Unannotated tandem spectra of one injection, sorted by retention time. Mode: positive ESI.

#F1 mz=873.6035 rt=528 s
{117.0921, 62}, {175.1340, 28}, {233.1750, 68}, {313.2270, 32}, {505.3286, 39}, {869.5934, 61}, {870.6075, 62}, {871.1239, 81}, {871.6211, 143}, {873.6008, 999}.

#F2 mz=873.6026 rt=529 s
{115.0771, 54}, {175.1253, 34}, {233.1703, 37}, {291.2235, 43}, {869.5929, 44}, {870.5709, 41}, {870.6104, 52}, {871.1328, 65}, {871.6299, 189}, {873.6055, 999}.

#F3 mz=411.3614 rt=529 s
{101.0606, 70}, {102.0505, 70}, {117.0669, 70}, {123.1170, 105}, {257.0441, 92}, {274.0132, 77}, {393.3560, 130}, {409.2707, 82}, {409.3452, 75}, {411.3654, 999}.

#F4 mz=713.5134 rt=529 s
{81.0335, 34}, {117.0890, 33}, {175.1340, 34}, {215.1382, 35}, {425.3287, 26}, {709.5742, 33}, {710.6170, 31}, {711.4884, 35}, {711.5439, 42}, {713.5162, 999}.

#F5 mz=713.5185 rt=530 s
{108.0840, 22}, {117.0903, 30}, {133.0893, 32}, {175.1338, 32}, {186.1253, 19}, {659.0956, 19}, {710.4848, 23}, {710.5320, 21}, {711.5281, 36}, {713.5172, 999}.

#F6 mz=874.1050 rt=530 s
{215.1815, 33}, {233.1719, 75}, {607.4307, 33}, {870.5998, 46}, {871.1326, 64}, {871.6191, 126}, {872.0555, 32}, {872.1306, 44}, {872.5947, 168}, {874.1057, 999}.

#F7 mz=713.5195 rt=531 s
{108.0849, 51}, {115.0753, 52}, {137.1068, 40}, {165.0956, 47}, {175.1322, 55}, {233.1779, 42}, {429.2592, 41}, {711.4683, 94}, {711.5151, 82}, {713.5183, 999}.

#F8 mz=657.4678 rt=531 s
{108.0850, 66}, {401.2289, 999}, {402.2337, 306}, {653.7697, 293}, {654.1091, 171}, {654.4307, 175}, {654.7687, 71}, {655.4657, 82}, {655.5055, 101}, {657.4689, 779}.

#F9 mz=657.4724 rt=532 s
{401.2298, 999}, {402.2298, 280}, {403.2461, 203}, {411.3596, 259}, {412.3629, 145}, {653.7777, 295}, {654.1118, 208}, {654.4357, 277}, {655.4968, 264}, {657.4627, 943}.

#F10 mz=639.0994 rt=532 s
{108.0877, 212}, {109.1013, 172}, {258.1690, 172}, {282.2856, 305}, {383.2202, 183}, {411.3522, 169}, {635.5095, 176}, {637.4398, 323}, {637.4910, 205}, {639.0937, 999}.

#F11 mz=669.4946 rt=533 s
{117.0928, 21}, {175.1334, 28}, {295.1521, 23}, {417.2245, 26}, {487.3267, 23}, {666.4394, 25}, {666.4777, 24}, {666.5276, 26}, {667.4516, 63}, {669.4907, 999}.

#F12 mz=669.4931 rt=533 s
{108.0848, 75}, {117.0908, 37}, {175.1262, 48}, {233.1509, 32}, {255.1723, 33}, {264.2716, 40}, {311.2036, 33}, {439.3858, 42}, {667.4877, 87}, {669.4890, 999}.

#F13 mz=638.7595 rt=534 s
{89.0586, 164}, {117.0897, 99}, {166.1258, 106}, {199.1709, 115}, {383.2196, 119}, {447.2867, 112}, {635.4452, 232}, {636.4368, 110}, {636.4714, 191}, {638.7589, 999}.

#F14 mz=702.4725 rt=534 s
{79.0508, 182}, {188.1151, 189}, {206.1383, 186}, {233.1857, 208}, {417.2325, 271}, {418.2226, 182}, {679.4659, 197}, {699.4905, 761}, {700.4889, 293}, {702.4727, 999}.

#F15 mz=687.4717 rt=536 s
{115.0758, 196}, {117.0898, 252}, {173.1558, 231}, {186.1140, 196}, {214.1554, 270}, {243.1874, 288}, {273.1901, 206}, {684.4904, 409}, {685.5106, 818}, {687.4680, 999}.

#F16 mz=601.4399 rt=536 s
{108.0901, 103}, {175.1312, 140}, {227.2006, 108}, {248.1651, 94}, {282.2811, 125}, {317.1728, 999}, {318.1726, 212}, {345.2013, 98}, {411.3609, 266}, {601.4453, 684}.

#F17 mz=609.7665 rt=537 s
{137.1068, 657}, {186.1284, 609}, {195.1264, 560}, {389.2458, 584}, {491.3271, 584}, {505.3232, 560}, {606.5882, 999}, {607.4088, 767}, {607.4656, 657}, {607.6012, 706}.

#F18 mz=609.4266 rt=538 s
{79.0644, 352}, {108.0853, 476}, {215.1481, 864}, {326.2954, 288}, {446.2766, 282}, {588.5232, 364}, {606.4277, 429}, {606.5917, 999}, {607.4615, 388}, {607.5922, 464}.

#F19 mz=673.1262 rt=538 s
{108.0849, 254}, {117.0898, 183}, {166.1289, 144}, {175.1316, 128}, {195.1498, 137}, {233.1673, 153}, {670.4892, 135}, {671.3571, 137}, {671.4979, 513}, {673.1209, 999}.

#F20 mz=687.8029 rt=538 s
{115.0722, 118}, {166.1257, 155}, {173.1441, 115}, {175.1345, 272}, {224.1702, 108}, {402.2321, 162}, {433.2574, 110}, {684.4634, 140}, {685.5050, 427}, {687.7988, 999}.

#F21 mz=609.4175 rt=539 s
{108.0872, 229}, {117.0891, 172}, {175.1270, 150}, {244.1694, 177}, {253.8459, 169}, {308.2905, 169}, {588.5364, 155}, {606.6003, 272}, {607.4202, 188}, {609.4093, 999}.

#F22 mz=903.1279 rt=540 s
{99.0778, 57}, {115.0762, 53}, {233.1750, 93}, {284.2072, 49}, {646.4031, 56}, {869.8397, 53}, {899.6612, 103}, {900.1474, 140}, {900.6547, 106}, {903.1193, 999}.

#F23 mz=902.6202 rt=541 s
{87.0446, 44}, {117.0905, 85}, {175.1333, 51}, {389.2542, 27}, {899.6174, 90}, {899.6914, 61}, {900.1517, 47}, {900.6496, 49}, {900.7280, 29}, {902.6242, 999}.

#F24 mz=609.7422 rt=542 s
{109.1001, 77}, {166.1282, 98}, {243.2063, 77}, {371.2380, 70}, {606.4332, 67}, {606.5931, 218}, {607.4322, 94}, {607.4702, 68}, {607.6356, 65}, {609.7448, 999}.

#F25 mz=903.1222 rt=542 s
{99.0837, 36}, {157.1252, 36}, {447.2948, 36}, {737.4991, 56}, {899.6594, 66}, {900.1592, 57}, {900.6373, 95}, {901.1236, 50}, {901.4561, 53}, {903.1251, 999}.

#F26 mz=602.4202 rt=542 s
{117.0919, 130}, {186.1214, 157}, {317.1752, 370}, {318.1721, 137}, {319.1850, 179}, {389.2540, 88}, {411.3607, 999}, {412.3665, 194}, {599.5244, 94}, {600.4030, 84}.

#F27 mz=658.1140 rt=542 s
{175.1304, 132}, {233.1805, 112}, {401.2273, 924}, {402.2284, 198}, {403.2447, 549}, {404.2480, 116}, {621.4213, 119}, {655.4788, 127}, {655.5176, 119}, {658.1130, 999}.

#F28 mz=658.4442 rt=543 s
{117.0953, 62}, {291.1256, 53}, {401.2267, 268}, {403.2441, 245}, {505.3291, 91}, {655.3323, 55}, {655.4481, 69}, {656.3649, 81}, {656.5196, 70}, {658.4478, 999}.

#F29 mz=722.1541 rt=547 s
{175.1311, 229}, {211.0946, 229}, {469.2719, 219}, {555.2187, 224}, {718.5012, 224}, {719.4450, 372}, {719.5024, 311}, {719.5458, 347}, {720.5599, 296}, {722.1516, 999}.

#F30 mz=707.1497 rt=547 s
{115.0763, 162}, {117.0942, 172}, {175.1311, 169}, {449.2806, 121}, {703.5086, 513}, {704.5050, 172}, {704.9835, 106}, {705.4812, 138}, {705.5254, 280}, {707.1437, 999}.

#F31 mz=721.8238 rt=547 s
{123.0435, 125}, {175.1333, 220}, {244.1651, 149}, {273.1856, 114}, {469.2960, 117}, {566.1735, 120}, {670.4593, 106}, {718.5254, 120}, {719.5173, 229}, {721.8229, 999}.

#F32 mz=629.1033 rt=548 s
{87.0448, 229}, {117.0881, 254}, {175.1309, 312}, {186.1294, 297}, {195.1452, 258}, {215.1530, 337}, {224.1694, 197}, {349.2025, 218}, {625.9227, 226}, {629.0942, 999}.

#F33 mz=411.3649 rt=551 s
{143.1096, 52}, {163.1407, 64}, {245.0623, 52}, {257.0399, 66}, {351.2155, 60}, {368.3271, 54}, {391.3207, 54}, {393.3459, 54}, {409.0893, 76}, {411.3604, 999}.

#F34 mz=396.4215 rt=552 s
{113.0718, 75}, {121.0529, 34}, {130.1035, 74}, {131.0789, 52}, {149.1326, 45}, {159.1148, 73}, {200.1989, 40}, {228.2361, 41}, {274.2611, 34}, {396.4214, 999}.

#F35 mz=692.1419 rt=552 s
{115.0734, 484}, {117.0909, 783}, {133.0862, 484}, {204.1571, 546}, {291.2118, 525}, {405.2514, 474}, {689.5083, 999}, {690.4409, 587}, {690.4822, 577}, {690.5219, 556}.

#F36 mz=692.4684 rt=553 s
{99.0777, 83}, {108.0870, 88}, {195.8036, 91}, {282.2749, 82}, {689.4673, 102}, {689.5101, 85}, {689.5665, 86}, {690.5087, 126}, {690.8267, 88}, {692.4651, 999}.

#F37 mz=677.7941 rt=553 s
{99.0794, 105}, {108.0837, 110}, {115.0735, 123}, {117.0894, 90}, {175.1331, 97}, {391.2455, 93}, {674.5019, 90}, {675.4711, 138}, {675.5135, 199}, {677.7939, 999}.

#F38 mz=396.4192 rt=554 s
{93.0704, 38}, {113.0727, 99}, {130.0959, 64}, {159.1191, 46}, {172.1702, 56}, {211.1015, 38}, {284.2924, 39}, {285.2970, 39}, {394.2195, 36}, {396.4207, 999}.

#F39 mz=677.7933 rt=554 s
{101.0944, 110}, {108.0884, 146}, {166.1291, 117}, {175.1363, 133}, {195.8038, 108}, {233.1672, 110}, {391.2484, 154}, {675.4410, 119}, {675.5101, 281}, {677.7939, 999}.

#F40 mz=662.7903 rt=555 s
{101.0968, 759}, {108.0867, 721}, {137.1057, 658}, {215.1505, 936}, {244.1641, 708}, {245.1695, 733}, {273.1906, 847}, {430.2541, 620}, {563.3813, 645}, {660.4719, 999}.

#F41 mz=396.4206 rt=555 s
{99.1266, 21}, {113.0691, 62}, {114.0745, 24}, {130.0968, 65}, {131.0794, 28}, {133.0958, 32}, {197.0370, 21}, {213.1318, 20}, {245.0430, 18}, {396.4198, 999}.

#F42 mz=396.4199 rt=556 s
{113.0685, 99}, {130.0972, 95}, {131.0885, 29}, {133.1049, 23}, {144.1391, 65}, {145.0995, 42}, {147.1117, 27}, {159.1227, 25}, {289.2821, 31}, {396.4206, 999}.

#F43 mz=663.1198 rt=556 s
{81.0298, 121}, {99.0795, 107}, {101.0943, 134}, {108.0840, 253}, {117.0918, 218}, {166.1253, 116}, {175.1334, 185}, {660.4662, 248}, {661.4809, 232}, {663.1133, 999}.

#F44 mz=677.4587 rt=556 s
{108.0818, 122}, {115.0725, 111}, {117.0911, 156}, {391.2396, 145}, {621.4350, 99}, {674.4559, 147}, {675.4664, 179}, {675.5258, 169}, {675.6008, 210}, {677.4573, 999}.

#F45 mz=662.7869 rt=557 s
{101.0961, 105}, {117.0900, 226}, {215.1470, 137}, {233.1743, 143}, {234.1819, 99}, {641.2168, 72}, {659.4717, 217}, {659.5107, 88}, {660.4670, 67}, {662.7860, 999}.

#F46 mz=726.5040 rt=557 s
{150.0860, 513}, {175.1333, 557}, {186.1199, 442}, {282.2777, 584}, {316.7292, 389}, {473.2852, 415}, {723.5406, 495}, {723.5967, 442}, {723.9976, 557}, {724.5106, 999}.

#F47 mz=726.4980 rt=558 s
{175.1316, 395}, {195.1475, 144}, {297.1661, 136}, {723.5079, 165}, {723.9950, 415}, {724.2464, 200}, {724.4982, 186}, {724.5797, 162}, {724.7452, 330}, {726.4888, 999}.

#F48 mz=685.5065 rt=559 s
{108.0863, 104}, {117.0907, 211}, {191.1339, 107}, {261.1035, 113}, {291.1431, 113}, {401.2270, 999}, {402.2387, 235}, {429.2584, 131}, {682.5284, 113}, {683.5099, 104}.

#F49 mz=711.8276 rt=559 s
{117.0899, 716}, {259.8730, 671}, {273.1790, 999}, {350.2577, 820}, {396.3808, 582}, {535.8666, 611}, {621.4196, 582}, {679.4548, 582}, {692.4629, 805}, {708.5063, 671}.

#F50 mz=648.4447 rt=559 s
{108.0885, 112}, {117.0923, 289}, {137.1077, 102}, {157.1191, 102}, {166.1296, 136}, {175.1303, 153}, {244.1650, 104}, {339.2136, 119}, {645.4989, 125}, {648.4454, 999}.

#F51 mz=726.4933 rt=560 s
{117.0903, 127}, {157.1233, 101}, {215.1562, 127}, {283.2515, 161}, {633.3340, 112}, {723.5303, 117}, {723.9941, 135}, {724.4230, 153}, {724.4984, 189}, {726.4953, 999}.

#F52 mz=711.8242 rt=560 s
{81.0290, 232}, {108.0884, 322}, {117.0946, 244}, {137.1081, 292}, {195.7997, 180}, {357.2465, 201}, {429.2657, 219}, {709.4843, 257}, {709.5497, 403}, {711.8163, 999}.

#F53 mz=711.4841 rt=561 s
{166.1354, 79}, {175.1335, 152}, {233.1769, 111}, {286.8602, 79}, {447.2918, 124}, {679.4666, 82}, {709.4958, 103}, {709.5579, 96}, {709.5867, 94}, {711.4817, 999}.

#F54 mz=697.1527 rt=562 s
{99.0779, 530}, {108.0862, 999}, {115.0799, 375}, {117.0913, 712}, {166.1272, 420}, {215.1521, 337}, {264.1796, 530}, {694.4481, 447}, {695.1959, 326}, {695.4797, 983}.

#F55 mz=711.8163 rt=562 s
{115.0777, 131}, {117.0901, 146}, {175.1375, 148}, {195.8033, 136}, {196.1383, 121}, {273.1921, 144}, {709.4543, 138}, {709.8268, 134}, {710.1605, 125}, {711.8157, 999}.

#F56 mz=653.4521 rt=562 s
{101.0697, 157}, {117.0894, 251}, {215.1499, 160}, {267.1781, 171}, {438.2890, 127}, {467.3057, 127}, {650.4902, 151}, {651.4845, 263}, {651.5312, 234}, {653.4561, 999}.

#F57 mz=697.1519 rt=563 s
{117.0918, 999}, {137.1059, 840}, {175.1322, 880}, {195.1462, 919}, {235.1590, 666}, {283.2634, 653}, {679.4598, 679}, {693.4901, 613}, {695.4922, 666}, {695.5435, 653}.

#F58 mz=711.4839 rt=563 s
{108.0857, 208}, {302.2126, 105}, {331.2160, 105}, {429.2843, 100}, {448.3017, 140}, {631.4427, 123}, {708.2545, 110}, {709.4680, 138}, {709.5494, 113}, {711.4772, 999}.

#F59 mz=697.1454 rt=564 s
{108.0851, 89}, {117.0890, 142}, {137.1078, 184}, {195.8042, 114}, {694.4755, 85}, {694.9733, 177}, {695.2200, 161}, {695.5029, 196}, {695.5801, 124}, {697.1379, 999}.

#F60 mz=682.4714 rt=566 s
{99.0837, 169}, {108.0847, 264}, {117.0881, 234}, {137.1052, 166}, {166.1267, 154}, {175.1332, 163}, {291.2155, 172}, {467.3119, 261}, {679.4512, 197}, {682.4722, 999}.
